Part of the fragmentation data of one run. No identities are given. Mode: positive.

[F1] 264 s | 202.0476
{pk 83.0450 112 | pk 129.1279 91 | pk 137.9672 155 | pk 157.0305 138 | pk 159.0244 91 | pk 161.0071 138 | pk 172.0426 134 | pk 176.0208 220 | pk 177.0123 138 | pk 178.9691 108 | pk 178.9953 228 | pk 185.1560 129 | pk 190.0979 142 | pk 195.9642 95 | pk 202.0491 1000}

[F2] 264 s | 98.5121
{pk 79.0164 165 | pk 87.0051 363 | pk 88.0040 396 | pk 88.0233 461 | pk 96.0091 1000}

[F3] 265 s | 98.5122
{pk 79.0165 141 | pk 87.0042 1000 | pk 90.9528 166 | pk 96.0090 618 | pk 97.0093 146}

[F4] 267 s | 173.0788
{pk 111.1173 118 | pk 122.0213 73 | pk 132.0031 45 | pk 132.8895 49 | pk 132.9565 56 | pk 139.0761 112 | pk 149.9385 209 | pk 150.0148 171 | pk 150.9003 77 | pk 150.9667 146 | pk 155.0911 105 | pk 155.1463 70 | pk 167.9398 80 | pk 173.0767 1000}

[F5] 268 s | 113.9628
{pk 90.9491 222 | pk 102.0185 319 | pk 108.9588 208 | pk 113.9628 1000}

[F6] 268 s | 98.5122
{pk 87.0038 506 | pk 88.0228 301 | pk 95.0121 188 | pk 96.0101 1000}

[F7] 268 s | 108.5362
{pk 86.9756 282 | pk 94.0116 202 | pk 95.0163 210 | pk 96.0092 1000 | pk 98.9721 185 | pk 99.1234 121 | pk 104.0185 363 | pk 107.0180 218}

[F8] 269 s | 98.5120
{pk 87.0027 1000 | pk 95.9720 245 | pk 96.0092 437 | pk 96.1010 186}

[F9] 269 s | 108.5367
{pk 77.9973 597 | pk 86.0090 681 | pk 87.0057 1000 | pk 90.0276 514 | pk 96.0088 944 | pk 104.0337 417 | pk 107.0207 667}

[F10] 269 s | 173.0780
{pk 98.0124 241 | pk 122.0168 108 | pk 129.9934 99 | pk 131.9327 108 | pk 132.0411 167 | pk 133.9219 212 | pk 135.0218 158 | pk 148.9706 54 | pk 149.9396 507 | pk 150.9704 192 | pk 151.0049 118 | pk 151.9619 108 | pk 155.1078 94 | pk 155.9709 108 | pk 160.9805 108 | pk 168.9568 138 | pk 173.0780 1000}

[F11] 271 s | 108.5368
{pk 87.0042 1000 | pk 96.0112 416 | pk 97.0154 130 | pk 98.0174 108 | pk 105.0172 108 | pk 107.0166 139}

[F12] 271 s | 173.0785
{pk 86.0831 92 | pk 109.1036 109 | pk 127.1110 102 | pk 130.9622 53 | pk 131.9320 132 | pk 131.9943 72 | pk 132.9594 59 | pk 133.9283 79 | pk 149.9374 138 | pk 150.0144 270 | pk 150.9696 178 | pk 151.0169 86 | pk 151.9414 36 | pk 155.9713 112 | pk 167.0149 155 | pk 167.9465 79 | pk 173.0793 1000}

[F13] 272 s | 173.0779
{pk 80.9471 63 | pk 87.0429 55 | pk 130.0103 158 | pk 131.9295 101 | pk 133.0214 104 | pk 139.0186 85 | pk 149.9413 328 | pk 150.0138 232 | pk 151.9349 55 | pk 154.9649 55 | pk 167.0087 60 | pk 167.9499 235 | pk 167.9840 87 | pk 168.9579 87 | pk 173.0784 1000}

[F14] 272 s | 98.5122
{pk 87.0034 1000 | pk 89.0796 315 | pk 96.0082 234}

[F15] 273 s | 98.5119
{pk 83.0896 133 | pk 84.9464 94 | pk 87.0054 525 | pk 87.0244 129 | pk 96.0098 1000}

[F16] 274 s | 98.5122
{pk 87.0037 823 | pk 87.0289 113 | pk 96.0099 1000}

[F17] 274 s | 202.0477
{pk 101.9503 122 | pk 111.1049 126 | pk 118.9405 99 | pk 127.1077 115 | pk 142.9412 69 | pk 147.1358 149 | pk 150.0541 118 | pk 162.0058 80 | pk 178.9755 80 | pk 179.9746 76 | pk 181.0406 107 | pk 183.9652 73 | pk 202.0493 1000}

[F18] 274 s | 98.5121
{pk 79.0203 192 | pk 87.0046 635 | pk 88.0249 122 | pk 96.0089 1000}

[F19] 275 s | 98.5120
{pk 77.9970 192 | pk 87.0042 1000 | pk 95.0114 127 | pk 96.0099 415}

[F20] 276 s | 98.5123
{pk 76.0071 348 | pk 87.0050 1000 | pk 88.0250 449 | pk 96.0107 663 | pk 97.0101 360}

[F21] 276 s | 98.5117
{pk 78.0006 112 | pk 87.0045 1000 | pk 90.9471 125 | pk 94.0109 112 | pk 96.0087 892 | pk 97.0101 129}

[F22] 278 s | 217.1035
{pk 82.9442 86 | pk 98.0947 45 | pk 109.0619 80 | pk 118.9910 51 | pk 139.1073 70 | pk 147.1152 70 | pk 150.9672 125 | pk 151.9383 73 | pk 153.0111 54 | pk 157.0532 70 | pk 157.1226 73 | pk 159.1220 67 | pk 169.9409 112 | pk 173.0443 73 | pk 173.9874 99 | pk 174.9831 54 | pk 176.0225 121 | pk 192.9552 96 | pk 193.0529 141 | pk 195.0150 42 | pk 200.9249 70 | pk 204.0554 115 | pk 207.0561 61 | pk 217.1073 1000}

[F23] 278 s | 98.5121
{pk 76.9972 172 | pk 79.0160 172 | pk 87.0047 873 | pk 90.9485 162 | pk 96.0109 1000}

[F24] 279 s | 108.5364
{pk 77.9977 96 | pk 86.0051 456 | pk 86.0615 280 | pk 87.0042 1000 | pk 96.0087 792 | pk 98.0188 200 | pk 99.0096 168 | pk 99.0697 120}

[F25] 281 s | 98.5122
{pk 79.0172 40 | pk 87.0045 1000 | pk 95.0176 84 | pk 96.0077 500}

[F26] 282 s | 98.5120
{pk 80.9742 72 | pk 87.0050 1000 | pk 90.9466 87 | pk 96.0089 809}

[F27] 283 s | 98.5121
{pk 86.0062 175 | pk 87.0043 423 | pk 96.0096 1000}

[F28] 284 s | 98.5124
{pk 77.9977 187 | pk 87.0035 1000 | pk 96.0087 909 | pk 97.0085 219}

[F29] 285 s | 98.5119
{pk 79.0200 208 | pk 86.0079 180 | pk 87.0048 730 | pk 88.0235 146 | pk 90.9471 112 | pk 96.0110 1000}

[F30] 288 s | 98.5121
{pk 77.9985 213 | pk 86.0062 197 | pk 87.0061 866 | pk 90.9504 142 | pk 96.0105 1000}

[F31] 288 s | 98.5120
{pk 77.9993 118 | pk 87.0051 733 | pk 96.0097 1000}

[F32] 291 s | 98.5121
{pk 77.9984 567 | pk 87.0054 1000 | pk 88.0235 360 | pk 96.0089 883}

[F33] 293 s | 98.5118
{pk 87.0031 761 | pk 95.8779 130 | pk 96.0102 1000 | pk 97.0101 174}

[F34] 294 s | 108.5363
{pk 86.0100 643 | pk 87.0022 1000 | pk 88.0218 548 | pk 97.9607 595 | pk 100.0220 381 | pk 106.0202 786}

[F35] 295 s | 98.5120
{pk 87.0052 639 | pk 87.0298 252 | pk 88.0253 432 | pk 96.0076 1000 | pk 96.0696 77 | pk 97.0112 174}

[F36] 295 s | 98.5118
{pk 87.0026 405 | pk 90.9496 60 | pk 93.9562 46 | pk 96.0094 1000}

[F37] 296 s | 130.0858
{pk 90.9000 63 | pk 108.9587 87 | pk 111.0187 90 | pk 111.1145 49 | pk 113.0597 46 | pk 130.0878 1000}

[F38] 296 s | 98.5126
{pk 78.0003 185 | pk 86.9871 141 | pk 87.0053 1000 | pk 96.0085 730 | pk 96.1238 67}

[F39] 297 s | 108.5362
{pk 87.0044 1000 | pk 96.0097 489 | pk 98.0102 182}

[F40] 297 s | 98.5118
{pk 87.0022 1000 | pk 95.0161 276 | pk 96.0080 970}

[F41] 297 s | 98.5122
{pk 77.9987 293 | pk 87.0082 280 | pk 90.9453 147 | pk 96.0084 1000}

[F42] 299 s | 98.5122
{pk 87.0041 1000 | pk 87.0968 166 | pk 96.0118 726}

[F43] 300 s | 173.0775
{pk 88.9504 72 | pk 106.0254 127 | pk 131.9317 267 | pk 132.9567 62 | pk 133.9287 110 | pk 144.9904 65 | pk 149.9140 113 | pk 149.9410 469 | pk 150.0143 223 | pk 151.9657 79 | pk 156.9763 62 | pk 157.1259 113 | pk 167.9511 58 | pk 168.9779 86 | pk 173.0781 1000}

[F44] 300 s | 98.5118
{pk 87.0054 333 | pk 96.0106 1000 | pk 96.0935 719}

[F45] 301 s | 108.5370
{pk 86.0093 416 | pk 87.0042 571 | pk 96.0091 1000 | pk 97.0170 493 | pk 98.0161 545 | pk 99.0115 390 | pk 105.0154 377}

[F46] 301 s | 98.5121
{pk 87.0047 1000 | pk 96.0099 996}

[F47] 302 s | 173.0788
{pk 88.0136 130 | pk 90.9044 81 | pk 131.9346 93 | pk 140.9525 154 | pk 149.9378 259 | pk 151.9361 89 | pk 153.9770 134 | pk 155.9773 158 | pk 167.9482 150 | pk 167.9667 235 | pk 173.0762 1000}

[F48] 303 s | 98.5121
{pk 78.0008 100 | pk 87.0045 1000 | pk 96.0087 733}

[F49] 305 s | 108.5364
{pk 86.0051 333 | pk 87.0054 1000 | pk 95.0098 333 | pk 95.0318 333 | pk 96.0085 490}

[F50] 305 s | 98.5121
{pk 87.0041 1000 | pk 89.0263 201 | pk 90.9473 144 | pk 96.0091 827 | pk 97.0106 166}

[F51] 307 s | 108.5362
{pk 82.0363 128 | pk 86.0053 150 | pk 86.9600 128 | pk 87.0043 1000 | pk 94.0213 172 | pk 95.0110 189 | pk 95.9379 106 | pk 96.0039 72 | pk 98.0147 167 | pk 105.0044 128}

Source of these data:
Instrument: maXis
Run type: pooled QC
Data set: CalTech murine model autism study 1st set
